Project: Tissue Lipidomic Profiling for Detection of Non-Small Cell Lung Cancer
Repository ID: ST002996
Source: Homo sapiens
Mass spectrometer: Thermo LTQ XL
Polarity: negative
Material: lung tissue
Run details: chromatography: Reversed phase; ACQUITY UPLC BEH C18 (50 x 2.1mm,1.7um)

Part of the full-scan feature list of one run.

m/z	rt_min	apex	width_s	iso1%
311.2222	5.45	4.0e4	10	-
708.4893	5.45	3.8e4	9	-
149.9753	5.45	3.2e4	10	-
213.9884	5.45	3.2e4	17	-
148.9978	5.47	5.4e5	19	-
815.4856	5.47	5.4e5	13	56
145.0492	5.47	8.2e4	22	-
221.1537	5.47	3.5e4	10	-
231.9990	5.49	6.8e4	27	-
459.3263	5.49	6.2e4	24	-
920.3838	5.49	6.0e4	14	-
145.0140	5.49	4.8e4	17	-
283.2637	5.49	4.6e4	15	-
602.4811	5.49	3.8e4	14	-
600.4989	5.49	3.6e4	18	-
127.9722	5.49	3.3e4	13	-
120.0187	5.49	2.7e4	9	-
1166.7229	5.49	2.7e4	8	-
1175.7752	5.51	2.9e5	9	67
922.6112	5.51	8.0e4	12	-
777.5284	5.51	6.5e4	6	-
294.1784	5.51	6.1e4	28	-
150.9901	5.51	4.0e4	22	-
667.0621	5.51	3.9e4	21	-
227.1278	5.51	3.7e4	8	-
165.0182	5.51	3.6e4	22	-
730.5465	5.51	3.3e4	12	-
814.5600	5.53	4.9e5	15	-
841.4991	5.53	1.1e5	7	49
741.5222	5.53	7.8e4	24	-
135.0184	5.53	7.7e4	21	-
144.0651	5.53	5.5e4	23	-
231.0150	5.53	5.5e4	9	-
813.4877	5.53	3.8e4	14	-
164.0340	5.53	3.2e4	10	-
160.0251	5.53	2.9e4	7	-
186.0126	5.53	2.7e4	9	-
766.5383	5.55	1.3e5	27	-
224.8024	5.55	9.5e4	23	-
847.4390	5.55	7.4e4	9	-
879.5852	5.55	6.1e4	8	-
249.9773	5.55	5.3e4	24	-
228.1593	5.55	3.3e4	10	-
177.0181	5.55	3.3e4	9	-
166.0140	5.55	2.7e4	9	-
136.9977	5.57	2.8e5	6	-
783.4793	5.57	2.5e5	9	-
902.5904	5.57	2.3e5	17	52
505.3316	5.57	5.7e4	23	-
140.0104	5.57	4.6e4	17	-
157.0142	5.57	4.3e4	12	-
839.5066	5.57	3.5e4	6	-
834.5644	5.59	2.0e5	15	47
239.0588	5.59	5.5e4	8	-
735.5626	5.59	5.3e4	10	-
786.5660	5.59	4.6e4	5	-
338.1964	5.59	3.6e4	17	-
839.5612	5.61	8.9e4	8	-
149.9817	5.61	2.9e4	17	-
197.0090	5.63	3.7e4	20	-
544.4489	5.66	2.5e5	6	-
1068.6669	5.66	2.1e5	20	-
508.4724	5.66	1.5e5	6	-
572.4719	5.66	7.8e4	6	-
794.5557	5.68	1.3e5	10	-
782.5324	5.68	1.2e5	7	-
622.4659	5.70	5.2e5	14	43
786.5160	5.72	4.4e5	16	-
819.5173	5.72	3.7e5	14	-
791.5913	5.72	3.4e5	12	-
766.5012	5.72	3.1e5	13	-
690.5049	5.72	2.9e5	12	-
1069.6720	5.72	1.5e5	15	-
281.2478	5.72	1.3e5	13	-
186.8925	5.74	2.2e5	14	-
815.5572	5.76	4.0e5	27	59
751.5717	5.76	1.7e5	12	-
187.1433	5.76	9.0e4	15	-
193.3846	5.78	3.1e5	19	-
737.5367	5.78	2.9e5	15	50
792.5167	5.78	1.9e5	10	-
806.4981	5.78	1.2e5	7	-
773.4386	5.80	2.8e5	13	40
792.5937	5.80	1.9e5	16	-
787.5178	5.80	1.3e5	12	-
897.5470	5.82	3.3e5	15	52
691.5110	5.82	1.9e5	10	-
534.4877	5.82	1.9e5	12	-
820.5719	5.82	1.7e5	20	-
773.4185	5.82	1.4e5	7	-
732.4934	5.82	9.1e4	12	-
186.8805	5.82	7.2e4	17	-
597.4836	5.84	2.7e5	11	-
193.6354	5.84	1.6e5	17	-
570.4648	5.86	5.1e5	13	55
793.4970	5.86	3.7e5	15	-
896.5737	5.86	1.3e5	10	-
208.0254	5.86	7.7e4	22	-
116.0238	5.88	1.0e5	37	-
790.5351	5.90	4.9e5	22	54
674.5129	5.90	1.5e5	10	-
767.5403	5.92	3.1e5	10	-
135.0297	5.92	2.1e5	78	-
794.5009	5.92	1.6e5	27	-
206.6413	5.92	1.4e5	13	-
147.0014	5.92	7.1e4	34	-
783.5171	5.93	5.3e5	12	-
106.0030	5.93	1.1e5	41	-
159.0297	5.93	8.1e4	30	-
269.2116	5.93	6.4e4	21	-
242.1754	5.95	7.6e4	10	-
774.5787	5.97	4.0e5	15	-
766.5383	5.97	3.7e5	19	-
716.5226	5.97	2.4e5	17	-
894.5462	5.97	2.3e5	17	-
740.5144	5.97	1.4e5	16	-
768.5168	5.97	1.0e5	26	-
126.9688	5.99	5.5e5	53	-
723.5020	5.99	3.3e5	14	28
165.0395	5.99	1.2e5	17	-
951.2332	6.01	2.4e5	8	78
313.0780	6.01	1.3e5	12	-
239.0588	6.01	1.1e5	13	-
149.0080	6.01	7.5e4	7	-
834.5644	6.03	5.3e5	9	53
786.5631	6.03	1.8e5	10	37
775.5802	6.03	1.4e5	12	-
211.0354	6.03	1.1e5	30	-
671.4654	6.03	9.9e4	13	-
169.0856	6.03	8.6e4	21	-
119.0235	6.03	8.0e4	20	-
213.0042	6.03	7.5e4	10	-
101.0625	6.03	6.7e4	17	-
151.0135	6.03	6.7e4	34	-
819.5432	6.05	1.9e5	20	-
128.0337	6.05	1.6e5	24	-
726.5090	6.05	1.4e5	20	-
101.0609	6.05	6.1e4	17	-
149.0228	6.05	4.8e4	5	-
812.5797	6.07	1.8e5	19	-
180.0301	6.07	8.3e4	15	-
784.5497	6.07	7.1e4	6	-
173.0805	6.09	8.9e4	21	-
146.0232	6.09	8.0e4	13	-
129.0541	6.09	7.9e4	12	-
141.0191	6.11	9.0e4	24	-
898.5504	6.11	8.8e4	13	-
116.0336	6.11	7.0e4	15	-
606.5091	6.13	1.2e5	13	-
160.0138	6.13	1.1e5	10	-
132.8663	6.13	1.1e5	36	-
742.5046	6.13	7.2e4	13	-
255.2322	6.13	6.9e4	10	-
134.8636	6.13	6.7e4	12	-
196.9830	6.13	6.5e4	9	-
151.9974	6.13	5.0e4	15	-
133.0127	6.15	3.5e5	26	-
846.5880	6.15	3.2e5	14	-
148.0137	6.15	7.8e4	21	-
187.9405	6.15	6.1e4	10	-
697.4792	6.17	7.7e4	9	-
115.0021	6.17	4.6e4	10	-
659.5126	6.19	4.9e5	9	40
792.5286	6.19	2.5e5	14	52
200.6413	6.19	2.2e5	19	-
700.5269	6.19	8.6e4	12	-
176.9928	6.19	6.0e4	7	-
1179.7374	6.21	2.5e5	16	108
847.5897	6.21	2.0e5	20	32
782.5374	6.21	1.3e5	41	-
864.5752	6.21	8.1e4	15	-
215.0198	6.21	5.1e4	7	-
699.4960	6.23	5.5e5	8	42
767.4850	6.23	1.8e5	12	-
200.8920	6.23	1.1e5	16	-
735.5157	6.24	2.8e5	13	42
725.5111	6.24	1.7e5	14	-
849.5433	6.24	9.4e4	7	-
225.0605	6.24	6.1e4	7	-
787.5487	6.26	5.3e5	12	48
1181.7421	6.26	8.0e4	10	-
145.0491	6.26	6.7e4	24	-
828.4943	6.28	1.4e5	13	-
803.4984	6.28	1.1e5	14	-
808.5509	6.28	9.5e4	12	-
161.9931	6.28	8.1e4	15	-
764.5478	6.30	5.0e5	12	-
873.5478	6.30	2.6e5	16	61
781.5371	6.30	2.1e5	24	-
164.9928	6.30	1.0e5	30	-
768.4875	6.30	9.7e4	8	-
121.9979	6.30	7.7e4	36	-
171.0187	6.30	6.4e4	8	-
768.5523	6.32	1.9e5	12	-
872.6011	6.32	8.5e4	14	-
818.5439	6.32	8.3e4	27	-
662.4764	6.32	8.2e4	16	-
158.0808	6.32	7.7e4	27	-
708.4968	6.34	3.5e5	22	-
885.4334	6.34	2.5e5	32	-
221.6396	6.34	1.6e5	22	-
828.5063	6.36	7.5e4	13	-
188.0201	6.36	7.3e4	9	-
207.1452	6.36	6.2e4	12	-
862.5946	6.38	3.8e5	13	57
802.4952	6.38	1.4e5	16	-
914.5716	6.38	1.4e5	35	-
179.0083	6.38	1.1e5	14	-
221.3889	6.40	2.7e5	30	-
101.2864	6.40	8.1e4	29	-
227.0198	6.40	7.7e4	12	-
689.5586	6.42	1.7e5	13	-
806.5043	6.42	1.0e5	9	-
101.2849	6.42	8.0e4	30	-
832.5854	6.44	1.6e5	20	-
724.5101	6.46	2.9e5	17	-
734.5343	6.46	1.7e5	19	-
709.4997	6.46	1.7e5	16	-
857.5559	6.46	1.3e5	13	-
585.4840	6.46	8.4e4	10	-
229.0244	6.46	7.1e4	36	-
768.5548	6.48	1.9e5	38	-
180.0302	6.48	1.1e5	22	-
865.5574	6.48	9.8e4	10	-
207.9988	6.48	9.4e4	36	-
842.5835	6.48	8.7e4	9	-
864.6002	6.48	6.9e4	7	-
238.8909	6.48	4.8e4	10	-
159.0648	6.50	9.9e4	70	-
161.0091	6.51	1.6e5	22	-
558.4644	6.51	1.2e5	10	-
522.4878	6.51	7.0e4	5	-
233.1536	6.51	6.3e4	7	-
767.5291	6.53	3.4e5	13	-
636.4805	6.53	1.3e5	12	-
697.5009	6.53	1.1e5	27	-
122.0231	6.53	8.3e4	9	-
177.0040	6.53	8.2e4	59	-
769.5553	6.55	1.4e5	21	-
186.8805	6.59	9.7e4	28	-
696.4956	6.61	2.2e5	32	-
203.0200	6.61	1.2e5	6	-
137.0228	6.61	1.1e5	29	-
785.4959	6.61	9.0e4	29	-
600.5185	6.61	7.8e4	14	-
689.4959	6.63	2.9e5	29	-
834.5661	6.63	9.5e4	13	-
594.5091	6.69	2.0e5	20	41
201.0042	6.69	1.1e5	34	-
201.9881	6.69	7.1e4	17	-
737.5528	6.71	1.6e5	22	-
212.0202	6.71	1.2e5	37	-
808.5501	6.71	1.1e5	8	-
303.2321	6.71	7.1e4	20	-
144.0439	6.71	6.9e4	9	-
906.6154	6.73	9.3e4	10	-
147.0014	6.73	8.6e4	30	-
139.0054	6.73	8.3e4	5	-
196.9830	6.75	6.0e4	20	-
760.5488	6.76	3.8e5	24	-
187.9406	6.76	2.8e5	10	-
865.5611	6.76	1.8e5	26	-
690.4976	6.76	8.5e4	9	-
208.0255	6.76	5.2e4	7	-
736.5491	6.78	3.8e5	17	-
598.5045	6.78	1.5e5	14	-
211.0359	6.78	9.6e4	16	-
866.5899	6.80	1.8e5	14	57
222.0146	6.80	1.0e5	12	-
229.0244	6.80	7.9e4	43	-
227.0200	6.80	6.7e4	16	-
132.0188	6.82	9.5e4	73	-
121.9980	6.82	9.0e4	46	-
271.2271	6.82	8.5e4	35	-
180.0302	6.82	7.4e4	23	-
194.0095	6.82	6.6e4	7	-
183.0298	6.84	1.3e5	49	-
185.0092	6.86	2.3e5	73	-
138.0181	6.86	9.5e4	10	-
215.3887	6.86	7.5e4	31	-
782.4966	6.88	8.1e4	13	-
135.0184	6.88	5.6e4	29	-
734.5118	6.90	3.0e5	39	-
790.5313	6.90	2.7e5	14	-
897.5847	6.90	1.6e5	39	-
123.0072	6.90	1.3e5	14	-
930.6208	6.90	1.2e5	14	-
151.9974	6.90	8.0e4	44	-
851.5631	6.90	7.5e4	14	-
233.1538	6.90	6.9e4	28	-
204.9879	6.90	5.1e4	10	-
133.9980	6.92	5.4e5	8	-
119.0064	6.92	1.1e5	31	-
169.9983	6.92	5.9e4	28	-
161.9931	6.94	8.1e4	10	-
794.5357	6.94	7.3e4	31	-
149.0230	6.94	6.8e4	23	-
228.0151	6.94	4.5e4	8	-
898.5882	6.96	1.7e5	5	-
148.9977	6.98	4.2e5	69	-
895.5688	6.98	1.2e5	36	-
773.4583	6.98	1.1e5	14	-
367.2634	6.98	7.8e4	31	-
255.2322	6.98	7.0e4	30	-
281.2479	6.98	6.2e4	15	-
808.5487	6.98	5.8e4	20	-
155.0083	6.99	6.6e4	30	-
182.0176	6.99	6.2e4	13	-
144.0439	6.99	6.2e4	38	-
113.0228	6.99	6.0e4	18	-
123.9004	6.99	3.6e4	9	-
884.5683	7.01	1.5e5	24	-
119.0235	7.01	5.6e4	17	-
204.0038	7.03	7.0e4	37	-
294.1783	7.03	6.1e4	9	-
131.0333	7.03	5.8e4	16	-
866.6190	7.05	1.1e5	17	-
176.9928	7.05	9.6e4	40	-
819.5839	7.05	8.7e4	18	-
152.0087	7.05	4.5e4	14	-
134.0457	7.05	4.4e4	8	-
103.0384	7.05	4.3e4	12	-
746.5800	7.07	8.2e4	13	-
117.0177	7.07	6.8e4	8	-
238.8909	7.07	6.3e4	23	-
209.0092	7.07	5.7e4	9	-
149.9752	7.07	2.9e4	8	-
152.9926	7.09	2.0e5	59	-
145.0491	7.09	1.0e5	31	-
196.9830	7.09	6.5e4	21	-
269.2116	7.09	6.0e4	16	-
756.5504	7.09	5.6e4	10	-
158.0346	7.09	5.4e4	15	-
171.0650	7.09	5.2e4	10	-
234.0147	7.09	4.8e4	9	-
203.0199	7.11	1.5e5	26	-
151.0134	7.11	8.9e4	26	-
851.5611	7.11	7.6e4	15	-
132.8663	7.11	7.3e4	33	-
740.4534	7.11	6.3e4	7	-
144.0651	7.11	6.0e4	12	-
163.0135	7.11	3.2e4	7	-
133.9980	7.13	5.2e5	14	-
842.5881	7.13	3.1e5	21	-
207.9989	7.13	1.0e5	43	-
855.5538	7.13	5.9e4	15	-
116.0337	7.13	5.7e4	20	-
179.0084	7.15	1.3e5	40	-
843.5381	7.15	9.3e4	15	-
794.5701	7.15	6.8e4	8	-
782.4974	7.15	6.2e4	15	-
213.9883	7.15	4.5e4	13	-
164.9928	7.17	1.2e5	40	-
146.0344	7.17	7.5e4	7	-
158.0808	7.17	7.4e4	67	-
144.0188	7.17	6.9e4	33	-
207.0499	7.17	4.5e4	13	-
785.5172	7.19	8.2e4	10	-
133.9980	7.21	5.4e5	45	-
824.5791	7.21	3.3e5	14	34
843.5929	7.21	1.5e5	16	-
224.0203	7.21	1.1e5	39	-
728.5576	7.21	9.0e4	7	-
188.0200	7.21	7.8e4	30	-
745.5618	7.21	5.6e4	17	-
130.0494	7.21	5.4e4	8	-
283.2635	7.21	5.3e4	9	-
142.0494	7.21	4.9e4	8	-
789.5372	7.23	5.2e5	44	-
231.9307	7.23	3.9e5	8	-
187.9406	7.23	3.3e5	8	-
554.4775	7.23	6.3e4	14	-
294.1782	7.23	5.5e4	7	-
138.0082	7.23	4.0e4	17	-
204.9878	7.23	3.9e4	9	-
169.0856	7.24	9.8e4	45	-
143.0698	7.24	6.7e4	15	-
159.0015	7.24	5.7e4	15	-
173.1169	7.24	5.2e4	8	-
188.0088	7.26	1.3e5	35	-
129.0541	7.26	8.5e4	72	-
570.5086	7.26	4.8e4	14	-
136.9977	7.28	2.1e5	49	-
769.5533	7.28	6.8e4	9	-
228.0153	7.28	6.2e4	9	-
874.5532	7.28	5.1e4	8	-
115.9191	7.28	5.1e4	10	-
213.0042	7.30	1.3e5	7	-
160.0138	7.30	8.5e4	23	-
763.5962	7.32	1.4e5	17	-
786.4524	7.32	1.3e5	23	-
236.1042	7.32	6.1e4	8	-
848.5420	7.32	6.0e4	7	-
459.3254	7.34	4.8e4	15	-
139.0055	7.36	1.2e5	18	-
210.0046	7.36	1.2e5	92	-
171.0187	7.36	6.9e4	12	-
303.2322	7.38	1.4e5	25	-
242.1753	7.38	9.8e4	52	-
664.4158	7.40	1.0e5	8	-
